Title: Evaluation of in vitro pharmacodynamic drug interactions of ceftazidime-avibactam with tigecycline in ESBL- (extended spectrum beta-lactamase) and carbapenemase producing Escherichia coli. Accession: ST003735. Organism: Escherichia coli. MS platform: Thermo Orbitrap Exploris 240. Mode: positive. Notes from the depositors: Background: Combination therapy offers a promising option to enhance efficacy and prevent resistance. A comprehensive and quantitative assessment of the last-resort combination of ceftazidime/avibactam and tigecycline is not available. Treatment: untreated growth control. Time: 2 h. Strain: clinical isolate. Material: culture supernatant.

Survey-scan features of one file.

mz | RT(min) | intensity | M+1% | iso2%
433.2764 | 6.27 | 5.0e5 | - | -
133.1051 | 6.28 | 2.2e6 | - | -
508.2874 | 6.28 | 8.8e5 | 30 | -
473.2823 | 6.30 | 9.1e5 | - | -
456.2086 | 6.31 | 7.8e5 | - | -
452.1903 | 6.31 | 7.2e5 | - | -
449.2391 | 6.33 | 6.0e6 | 23 | 3
414.2343 | 6.33 | 4.3e6 | 20 | -
585.3598 | 6.33 | 2.6e6 | 31 | -
60.0555 | 6.33 | 2.5e6 | - | -
419.2609 | 6.33 | 1.3e6 | 19 | -
436.2161 | 6.33 | 8.1e5 | - | -
471.2207 | 6.33 | 7.8e5 | - | -
431.2496 | 6.33 | 7.8e5 | - | -
399.2236 | 6.33 | 6.7e5 | - | -
582.3237 | 6.34 | 3.4e6 | 26 | 6
441.2339 | 6.34 | 3.3e6 | 24 | -
172.0966 | 6.34 | 1.4e6 | - | -
429.2704 | 6.34 | 1.1e6 | 21 | -
215.1334 | 6.34 | 1.1e6 | - | -
487.1947 | 6.34 | 1.0e6 | 30 | -
195.0871 | 6.34 | 9.9e5 | - | -
620.2796 | 6.34 | 5.0e5 | - | -
320.1713 | 6.36 | 4.5e6 | 19 | 6
226.1297 | 6.36 | 3.2e6 | 10 | -
217.1459 | 6.36 | 6.6e5 | - | -
604.3056 | 6.36 | 6.1e5 | 27 | -
145.1082 | 6.38 | 4.7e6 | - | -
243.1337 | 6.38 | 3.3e6 | 14 | -
130.0497 | 6.38 | 2.0e6 | - | -
191.1177 | 6.38 | 1.0e6 | - | -
472.2758 | 6.38 | 9.1e5 | - | -
216.1359 | 6.38 | 9.0e5 | - | -
361.2095 | 6.38 | 6.6e5 | - | -
645.4172 | 6.38 | 6.0e5 | - | -
225.1233 | 6.38 | 5.8e5 | - | -
398.1684 | 6.39 | 6.3e6 | 15 | 9
719.4172 | 6.39 | 4.3e6 | 39 | 13
491.2497 | 6.39 | 3.6e6 | 30 | -
574.3437 | 6.39 | 3.0e6 | 37 | -
741.3992 | 6.39 | 1.5e6 | 45 | -
444.2446 | 6.39 | 1.2e6 | 20 | -
638.3386 | 6.39 | 1.1e6 | 36 | -
157.0969 | 6.39 | 1.0e6 | - | -
215.1321 | 6.39 | 8.9e5 | - | -
757.3728 | 6.39 | 7.8e5 | 37 | -
382.1944 | 6.41 | 5.8e6 | 19 | -
380.1924 | 6.41 | 2.2e6 | 22 | -
233.1431 | 6.41 | 2.1e6 | - | -
233.1415 | 6.41 | 1.5e6 | - | -
212.0374 | 6.41 | 9.1e5 | - | -
288.1915 | 6.41 | 8.5e5 | 28 | -
592.3545 | 6.41 | 7.6e5 | 34 | -
415.2658 | 6.41 | 5.9e5 | - | -
146.0922 | 6.42 | 6.4e6 | 12 | -
281.1492 | 6.42 | 3.2e6 | 19 | -
234.1464 | 6.42 | 1.7e6 | - | -
90.0548 | 6.42 | 1.3e6 | - | -
97.0759 | 6.42 | 7.6e5 | - | -
488.2529 | 6.42 | 7.2e5 | - | -
169.1333 | 6.42 | 5.8e5 | - | -
74.0599 | 6.44 | 2.5e6 | - | -
126.0772 | 6.44 | 1.6e6 | - | -
315.2215 | 6.44 | 1.2e6 | - | -
257.1494 | 6.44 | 1.1e6 | - | -
74.0586 | 6.44 | 6.9e5 | - | -
465.2913 | 6.44 | 5.4e5 | - | -
554.3174 | 6.44 | 5.2e5 | 35 | -
187.1439 | 6.45 | 5.2e6 | 10 | -
255.1312 | 6.45 | 3.9e6 | 12 | -
366.2021 | 6.45 | 1.3e6 | 20 | -
271.1052 | 6.45 | 1.3e6 | - | -
397.2553 | 6.45 | 8.0e5 | - | -
116.0898 | 6.47 | 2.0e6 | - | -
414.1665 | 6.47 | 6.8e5 | - | -
233.1974 | 6.47 | 5.2e5 | - | -
392.1847 | 6.48 | 6.9e6 | 17 | 4
530.3176 | 6.48 | 7.7e5 | - | -
430.1404 | 6.48 | 6.1e5 | - | -
338.1683 | 6.50 | 1.3e6 | - | -
346.1969 | 6.50 | 1.2e6 | 17 | -
354.1421 | 6.50 | 8.6e5 | 24 | -
381.1530 | 6.50 | 6.0e5 | - | -
195.0874 | 6.51 | 1.6e6 | 16 | -
456.2447 | 6.51 | 1.6e6 | 20 | -
313.1214 | 6.51 | 1.2e6 | - | -
419.2497 | 6.51 | 8.8e5 | - | -
415.2547 | 6.51 | 6.7e5 | 26 | -
521.2711 | 6.53 | 1.6e6 | 34 | -
462.2318 | 6.53 | 1.2e6 | 18 | -
173.1283 | 6.53 | 9.6e5 | - | -
387.2599 | 6.53 | 8.1e5 | 20 | -
478.2056 | 6.53 | 7.1e5 | - | -
556.3333 | 6.53 | 6.0e5 | - | -
101.0595 | 6.55 | 3.0e6 | - | -
376.1862 | 6.55 | 2.5e6 | 23 | -
317.1896 | 6.55 | 1.0e6 | - | -
314.2183 | 6.56 | 6.4e6 | - | -
148.0966 | 6.56 | 1.6e6 | - | -
416.1787 | 6.56 | 1.2e6 | 23 | -
432.1527 | 6.56 | 1.1e6 | 19 | -
598.3182 | 6.56 | 6.3e5 | 46 | -
73.0840 | 6.58 | 5.1e6 | - | -
455.2495 | 6.58 | 1.1e6 | 19 | -
353.1791 | 6.58 | 8.9e5 | - | -
214.1549 | 6.58 | 7.3e5 | - | -
331.1972 | 6.59 | 3.8e6 | 17 | -
412.1822 | 6.59 | 1.7e6 | 14 | -
76.0940 | 6.59 | 1.6e6 | - | -
175.1075 | 6.59 | 9.1e5 | - | -
369.1531 | 6.59 | 8.4e5 | - | -
199.1075 | 6.59 | 8.4e5 | - | -
72.0721 | 6.59 | 6.4e5 | - | -
301.1754 | 6.59 | 5.3e5 | - | -
316.1863 | 6.61 | 6.7e6 | - | -
245.1605 | 6.61 | 1.6e6 | - | -
448.2761 | 6.61 | 1.6e6 | 25 | -
646.3759 | 6.61 | 5.4e5 | - | -
529.2972 | 6.62 | 3.2e6 | 26 | -
518.3178 | 6.62 | 1.4e6 | 28 | -
83.0490 | 6.62 | 1.2e6 | - | -
529.2612 | 6.62 | 1.1e6 | - | -
313.1325 | 6.62 | 8.1e5 | - | -
607.3655 | 6.62 | 6.9e5 | - | -
403.2547 | 6.62 | 6.8e5 | - | -
516.3021 | 6.62 | 6.3e5 | - | -
318.2020 | 6.64 | 4.2e6 | 15 | -
342.1422 | 6.64 | 2.7e6 | 14 | -
421.2652 | 6.64 | 2.0e6 | 17 | -
119.0830 | 6.64 | 1.5e6 | - | -
241.1545 | 6.64 | 8.3e5 | - | -
435.2808 | 6.64 | 6.8e5 | - | -
619.3648 | 6.64 | 5.7e5 | - | -
653.3609 | 6.64 | 5.0e5 | - | -
326.1682 | 6.65 | 3.1e6 | 15 | -
344.2541 | 6.65 | 9.8e5 | - | -
287.1791 | 6.65 | 9.0e5 | - | -
324.1316 | 6.65 | 8.9e5 | - | -
661.3758 | 6.65 | 8.9e5 | - | -
342.2384 | 6.65 | 7.2e5 | - | -
328.2227 | 6.65 | 7.1e5 | - | -
82.0650 | 6.65 | 6.0e5 | - | -
405.1553 | 6.67 | 5.0e6 | 15 | -
403.1397 | 6.67 | 2.7e6 | - | -
308.1577 | 6.67 | 1.1e6 | - | -
123.1028 | 6.69 | 3.9e6 | - | -
76.0940 | 6.69 | 2.8e6 | - | -
118.0889 | 6.69 | 2.8e6 | - | -
296.1794 | 6.69 | 1.8e6 | - | -
118.1038 | 6.69 | 9.6e5 | - | -
245.1493 | 6.69 | 7.2e5 | - | -
315.1811 | 6.69 | 5.9e5 | - | -
396.1527 | 6.69 | 5.9e5 | - | -
673.3751 | 6.69 | 5.1e5 | - | -
300.2027 | 6.70 | 4.0e6 | 15 | -
429.2703 | 6.70 | 1.3e6 | 18 | -
156.0766 | 6.70 | 1.1e6 | - | -
118.0902 | 6.70 | 9.8e5 | - | -
475.2216 | 6.70 | 9.1e5 | 31 | -
119.0921 | 6.70 | 7.5e5 | - | -
245.1242 | 6.70 | 7.2e5 | - | -
717.3168 | 6.70 | 6.7e5 | - | -
705.3529 | 6.70 | 5.4e5 | - | -
405.2242 | 6.70 | 5.3e5 | - | -
340.1840 | 6.70 | 5.1e5 | - | -
721.3862 | 6.70 | 5.1e5 | - | -
116.0525 | 6.72 | 9.8e5 | - | -
683.3709 | 6.72 | 8.2e5 | - | -
600.3342 | 6.72 | 7.4e5 | 31 | -
344.1450 | 6.73 | 3.7e6 | 12 | -
76.0941 | 6.73 | 2.3e6 | - | -
553.3337 | 6.73 | 2.2e6 | 32 | -
178.0861 | 6.73 | 1.4e6 | - | -
366.1269 | 6.73 | 1.1e6 | - | -
516.1871 | 6.73 | 9.9e5 | - | -
383.2398 | 6.73 | 9.3e5 | - | -
484.2872 | 6.75 | 3.2e6 | 25 | -
459.2082 | 6.75 | 2.5e6 | 25 | -
116.0647 | 6.75 | 1.9e6 | - | -
181.0970 | 6.75 | 1.3e6 | - | -
305.1130 | 6.75 | 1.2e6 | - | -
514.1355 | 6.75 | 1.0e6 | - | -
629.1984 | 6.75 | 6.2e5 | - | -
483.1696 | 6.75 | 5.6e5 | - | -
198.1236 | 6.76 | 4.9e6 | 10 | -
171.1126 | 6.79 | 1.2e6 | - | -
431.2497 | 6.79 | 1.0e6 | - | -
375.2234 | 6.79 | 9.6e5 | - | -
402.2132 | 6.79 | 5.2e5 | - | -
260.1602 | 6.81 | 3.3e6 | 13 | -
535.2270 | 6.81 | 1.2e6 | - | -
282.1421 | 6.81 | 8.3e5 | - | -
71.0620 | 6.81 | 7.3e5 | - | -
131.0813 | 6.81 | 5.4e5 | - | -
461.2600 | 6.83 | 5.6e6 | 17 | -
292.1653 | 6.83 | 4.8e6 | 18 | -
228.1453 | 6.83 | 4.6e6 | 8 | -
514.1714 | 6.83 | 3.6e6 | 27 | -
519.2531 | 6.83 | 3.3e6 | 26 | -
399.1082 | 6.83 | 3.0e6 | 21 | -
